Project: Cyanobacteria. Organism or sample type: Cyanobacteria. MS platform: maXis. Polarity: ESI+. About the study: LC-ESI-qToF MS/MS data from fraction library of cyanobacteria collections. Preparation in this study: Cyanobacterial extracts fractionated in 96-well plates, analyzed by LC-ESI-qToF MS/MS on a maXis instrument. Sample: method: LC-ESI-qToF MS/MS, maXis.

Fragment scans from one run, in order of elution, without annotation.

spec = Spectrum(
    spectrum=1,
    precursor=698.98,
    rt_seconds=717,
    peak_list=[(158.96, 24), (169.86, 9), (195.86, 12), (226.95, 100), (243.95, 10), (294.94, 15), (333.17, 10), (362.93, 41), (430.91, 80), (431.92, 15), (498.90, 20), (499.91, 14), (515.00, 11), (544.14, 11), (566.89, 60), (567.88, 11), (635.90, 9), (669.97, 10), (696.64, 19), (698.65, 15), (698.99, 42), (699.36, 18)]
)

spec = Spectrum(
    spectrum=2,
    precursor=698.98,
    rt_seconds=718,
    peak_list=[(53.18, 7), (158.96, 37), (159.00, 8), (226.95, 100), (227.96, 7), (267.04, 7), (294.93, 14), (311.29, 23), (312.29, 7), (318.22, 7), (336.92, 7), (358.15, 6), (362.93, 26), (430.92, 61), (430.98, 7), (431.91, 8), (482.31, 8), (498.90, 29), (566.89, 27), (614.82, 7), (634.87, 9), (698.98, 20)]
)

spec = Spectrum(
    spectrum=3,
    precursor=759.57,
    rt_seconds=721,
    peak_list=[(48.96, 8), (158.97, 8), (216.93, 12), (226.95, 18), (362.92, 9), (488.87, 10), (492.52, 7), (535.33, 12), (536.34, 11), (565.38, 8), (588.80, 7), (647.45, 36), (648.45, 19), (649.48, 7), (689.36, 8), (727.72, 8), (727.99, 13), (756.53, 8), (757.02, 13), (757.48, 8), (759.58, 100), (759.69, 7)]
)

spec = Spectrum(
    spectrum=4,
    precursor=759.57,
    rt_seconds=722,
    peak_list=[(76.63, 7), (217.92, 7), (226.95, 12), (228.95, 7), (352.90, 7), (362.93, 16), (420.87, 9), (430.91, 13), (489.88, 8), (498.90, 9), (535.32, 11), (536.33, 10), (556.86, 12), (624.75, 8), (647.45, 20), (648.45, 12), (648.55, 7), (649.45, 12), (727.50, 12), (757.05, 9), (759.48, 10), (759.57, 100)]
)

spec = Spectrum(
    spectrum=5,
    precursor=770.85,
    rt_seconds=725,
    peak_list=[(158.96, 17), (197.97, 8), (208.99, 9), (226.95, 98), (227.95, 13), (266.14, 8), (294.94, 17), (356.56, 8), (362.93, 39), (367.17, 8), (428.90, 8), (430.91, 64), (431.92, 11), (498.90, 100), (499.90, 9), (500.91, 13), (566.89, 39), (567.91, 11), (634.87, 24), (666.57, 8), (702.86, 22), (770.84, 14)]
)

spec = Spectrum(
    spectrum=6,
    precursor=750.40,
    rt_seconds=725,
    peak_list=[(214.25, 6), (226.95, 29), (251.10, 6), (362.92, 9), (369.27, 6), (430.91, 9), (607.48, 6), (693.34, 10), (694.35, 10), (695.36, 7), (709.38, 100), (709.46, 9), (710.38, 46), (711.38, 55), (712.38, 25), (713.40, 8), (745.08, 6), (746.83, 20), (747.50, 11), (747.85, 26), (748.50, 8), (748.85, 8)]
)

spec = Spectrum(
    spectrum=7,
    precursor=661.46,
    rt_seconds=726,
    peak_list=[(121.11, 9), (129.99, 9), (148.69, 10), (175.97, 12), (179.08, 16), (240.31, 10), (253.88, 10), (265.07, 11), (294.93, 13), (326.09, 9), (362.92, 12), (362.96, 10), (421.89, 11), (428.94, 10), (430.91, 16), (437.21, 11), (438.21, 9), (456.84, 10), (489.32, 16), (549.34, 26), (659.60, 19), (661.46, 100)]
)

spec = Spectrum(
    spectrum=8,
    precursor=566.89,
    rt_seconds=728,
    peak_list=[(90.98, 6), (127.15, 7), (158.96, 38), (223.73, 7), (226.95, 100), (294.94, 16), (298.99, 7), (362.93, 85), (363.93, 12), (430.92, 52), (430.98, 8), (498.90, 12), (499.36, 6), (502.91, 6), (522.56, 8), (523.21, 6), (532.87, 7), (564.61, 8), (565.38, 6), (566.63, 22), (566.88, 13), (566.97, 7)]
)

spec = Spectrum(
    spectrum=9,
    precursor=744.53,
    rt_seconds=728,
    peak_list=[(158.96, 9), (174.13, 10), (200.95, 10), (205.09, 10), (226.95, 41), (243.95, 11), (251.10, 13), (267.97, 9), (291.19, 9), (333.96, 12), (388.85, 10), (430.91, 21), (437.88, 12), (460.27, 9), (566.92, 12), (693.37, 13), (709.38, 100), (715.53, 9), (742.46, 9), (742.52, 10), (744.55, 54), (744.85, 14)]
)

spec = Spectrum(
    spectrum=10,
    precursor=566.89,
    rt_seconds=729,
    peak_list=[(79.23, 7), (158.71, 6), (158.96, 13), (226.95, 100), (227.96, 6), (282.32, 10), (294.94, 17), (296.33, 6), (312.34, 7), (330.33, 7), (362.00, 7), (362.93, 85), (363.94, 9), (364.92, 6), (428.88, 6), (430.92, 40), (438.53, 6), (492.56, 6), (495.27, 6), (507.26, 6), (564.62, 11), (566.61, 6)]
)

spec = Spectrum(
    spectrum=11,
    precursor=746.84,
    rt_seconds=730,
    peak_list=[(158.96, 2), (693.35, 4), (694.35, 2), (709.38, 100), (710.38, 29), (711.38, 13), (744.55, 2), (746.85, 4)]
)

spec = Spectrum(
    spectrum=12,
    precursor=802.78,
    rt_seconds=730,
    peak_list=[(136.11, 16), (137.11, 25), (138.10, 9), (146.12, 38), (158.96, 25), (216.92, 10), (226.95, 100), (294.94, 8), (315.18, 10), (362.93, 32), (364.93, 9), (404.92, 9), (420.91, 10), (430.92, 24), (431.92, 9), (466.50, 9), (494.88, 8), (498.90, 29), (566.89, 23), (634.86, 9), (685.43, 9), (802.57, 17)]
)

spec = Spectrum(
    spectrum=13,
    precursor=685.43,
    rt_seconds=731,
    peak_list=[(685.37, 1), (685.44, 100)]
)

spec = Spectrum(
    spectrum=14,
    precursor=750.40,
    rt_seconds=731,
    peak_list=[(226.95, 2), (685.44, 9), (693.35, 6), (694.35, 4), (695.34, 3), (709.38, 100), (710.38, 52), (711.38, 59), (712.38, 28), (713.38, 3), (747.50, 3)]
)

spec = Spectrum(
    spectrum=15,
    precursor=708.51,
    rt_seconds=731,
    peak_list=[(158.96, 9), (226.95, 8), (289.11, 9), (363.17, 12), (383.14, 8), (404.90, 8), (439.20, 29), (440.21, 14), (441.20, 9), (495.27, 100), (496.27, 50), (497.27, 12), (551.32, 60), (552.33, 31), (553.33, 9), (607.39, 28), (608.39, 17), (663.45, 83), (664.45, 51), (665.46, 12), (705.42, 9), (708.51, 71)]
)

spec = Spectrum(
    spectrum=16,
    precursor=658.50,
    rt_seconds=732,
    peak_list=[(133.07, 17), (161.06, 14), (207.06, 41), (225.08, 100), (226.08, 18), (226.96, 20), (355.20, 18), (377.19, 37), (383.14, 16), (437.21, 17), (439.20, 17), (489.32, 52), (490.32, 15), (495.27, 36), (546.38, 13), (547.38, 16), (549.34, 32), (551.33, 19), (601.44, 57), (602.44, 17), (656.50, 13), (658.51, 34)]
)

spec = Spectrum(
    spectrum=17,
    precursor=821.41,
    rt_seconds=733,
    peak_list=[(85.25, 7), (156.99, 6), (157.08, 11), (158.10, 6), (161.11, 16), (163.12, 10), (164.15, 6), (226.95, 15), (246.15, 6), (302.15, 6), (362.92, 9), (430.91, 10), (489.33, 6), (497.29, 7), (668.34, 6), (685.43, 100), (685.58, 6), (686.44, 33), (687.45, 25), (817.57, 6), (819.59, 6), (821.59, 18)]
)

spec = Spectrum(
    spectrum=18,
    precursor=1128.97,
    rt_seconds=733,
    peak_list=[(55.89, 4), (158.96, 5), (226.95, 7), (354.90, 4), (362.93, 4), (410.13, 4), (466.53, 100), (466.81, 4), (467.53, 27), (467.62, 4), (468.54, 8), (568.89, 4), (578.11, 4), (685.43, 5), (749.60, 4), (827.74, 4), (906.84, 4), (998.83, 4), (1009.34, 4), (1056.26, 4), (1127.35, 4), (1128.97, 10)]
)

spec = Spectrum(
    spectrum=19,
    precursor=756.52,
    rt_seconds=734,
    peak_list=[(216.92, 3), (226.95, 3), (362.92, 2), (685.44, 40), (686.44, 28), (687.44, 11), (696.52, 3), (711.38, 100), (712.38, 84), (712.66, 2), (713.38, 34), (714.39, 7), (752.41, 3), (753.42, 9), (754.42, 7), (756.44, 2), (756.54, 14)]
)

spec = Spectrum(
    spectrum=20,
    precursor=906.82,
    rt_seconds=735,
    peak_list=[(158.97, 14), (226.95, 100), (235.13, 7), (241.18, 18), (242.93, 9), (244.26, 7), (245.10, 8), (245.14, 7), (294.94, 12), (362.93, 27), (430.92, 13), (437.21, 7), (465.22, 7), (498.90, 13), (552.36, 8), (566.89, 19), (578.91, 8), (634.88, 56), (685.45, 15), (702.87, 21), (770.86, 24), (838.82, 12)]
)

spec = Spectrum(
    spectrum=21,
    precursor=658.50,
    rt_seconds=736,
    peak_list=[(206.82, 30), (207.06, 57), (216.92, 41), (225.08, 69), (226.94, 27), (362.92, 23), (439.19, 29), (489.32, 48), (495.27, 60), (496.32, 22), (545.39, 20), (546.37, 24), (549.33, 31), (549.37, 22), (551.38, 20), (601.44, 31), (607.40, 50), (622.36, 26), (631.53, 20), (642.90, 21), (658.37, 30), (658.50, 100)]
)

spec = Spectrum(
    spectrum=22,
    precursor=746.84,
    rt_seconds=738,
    peak_list=[(693.34, 4), (694.35, 2), (709.38, 100), (710.38, 24), (711.38, 11)]
)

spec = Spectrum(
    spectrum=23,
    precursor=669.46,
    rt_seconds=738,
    peak_list=[(158.96, 13), (174.94, 9), (196.90, 9), (209.10, 9), (225.23, 9), (226.95, 100), (283.27, 12), (311.29, 13), (312.29, 9), (362.93, 27), (430.91, 26), (498.90, 13), (536.28, 9), (536.95, 9), (629.37, 98), (630.38, 45), (631.37, 16), (631.40, 18), (666.79, 8), (669.46, 29), (669.58, 10), (669.67, 12)]
)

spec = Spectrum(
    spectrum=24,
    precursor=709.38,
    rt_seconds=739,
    peak_list=[(147.12, 21), (226.95, 40), (289.10, 19), (345.16, 19), (378.89, 18), (383.13, 19), (439.20, 47), (440.20, 31), (495.26, 89), (496.27, 71), (551.33, 76), (552.33, 50), (607.38, 31), (608.39, 24), (663.45, 94), (664.46, 59), (665.46, 26), (705.42, 30), (706.42, 24), (707.43, 19), (709.38, 36), (709.51, 100)]
)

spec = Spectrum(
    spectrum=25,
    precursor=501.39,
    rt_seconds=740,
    peak_list=[(61.22, 6), (158.97, 8), (189.09, 5), (203.49, 5), (212.06, 6), (224.08, 6), (226.95, 100), (227.96, 4), (228.95, 4), (252.88, 4), (294.94, 5), (297.00, 4), (362.92, 15), (430.91, 14), (435.23, 5), (437.25, 5), (481.16, 5), (499.32, 9), (499.40, 5), (501.33, 12), (501.39, 31), (501.52, 11)]
)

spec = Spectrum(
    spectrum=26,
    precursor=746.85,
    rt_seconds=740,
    peak_list=[(693.34, 5), (709.38, 100), (710.38, 30), (711.38, 13)]
)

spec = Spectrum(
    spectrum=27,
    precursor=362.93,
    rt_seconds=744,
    peak_list=[(51.99, 7), (69.39, 8), (71.93, 7), (85.93, 9), (100.87, 12), (117.33, 9), (132.14, 8), (158.96, 81), (159.97, 19), (176.97, 7), (226.95, 100), (227.71, 6), (227.95, 12), (228.95, 9), (245.12, 8), (275.10, 8), (295.02, 8), (303.17, 7), (360.23, 7), (361.24, 7), (362.69, 11), (363.19, 8)]
)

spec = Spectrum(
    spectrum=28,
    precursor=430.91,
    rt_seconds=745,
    peak_list=[(90.98, 5), (104.82, 5), (148.52, 4), (155.47, 5), (158.97, 13), (159.97, 4), (206.10, 4), (226.95, 100), (227.96, 8), (228.96, 4), (294.94, 6), (311.29, 13), (362.93, 5), (364.93, 3), (393.01, 4), (414.86, 3), (428.30, 4), (429.16, 4), (429.26, 4), (429.32, 4), (429.38, 4), (431.31, 3)]
)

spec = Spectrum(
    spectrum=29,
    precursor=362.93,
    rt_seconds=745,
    peak_list=[(50.91, 8), (86.62, 8), (90.98, 7), (91.64, 6), (158.94, 8), (158.96, 94), (162.06, 6), (190.98, 6), (220.90, 6), (224.23, 10), (226.95, 100), (227.95, 6), (231.85, 7), (292.91, 8), (316.85, 6), (340.03, 9), (360.10, 7), (361.16, 6), (361.21, 7), (362.69, 6), (363.14, 7), (363.24, 6)]
)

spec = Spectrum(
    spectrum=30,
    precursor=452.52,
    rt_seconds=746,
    peak_list=[(112.08, 9), (178.97, 7), (186.28, 8), (200.96, 10), (216.95, 10), (242.28, 8), (251.01, 9), (252.88, 9), (259.03, 11), (261.03, 8), (265.87, 9), (321.14, 8), (365.20, 9), (385.18, 11), (400.18, 8), (408.12, 10), (436.44, 7), (450.25, 10), (452.31, 8), (452.52, 100), (452.57, 12), (452.80, 8)]
)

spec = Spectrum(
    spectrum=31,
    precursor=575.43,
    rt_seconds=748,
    peak_list=[(215.13, 4), (242.20, 4), (301.21, 4), (351.17, 8), (369.06, 4), (371.16, 8), (379.92, 4), (439.15, 12), (439.87, 4), (440.15, 4), (461.43, 4), (463.30, 9), (463.37, 4), (476.22, 4), (507.12, 6), (540.37, 4), (572.39, 4), (572.43, 4), (573.21, 4), (573.59, 4), (573.88, 4), (575.43, 100)]
)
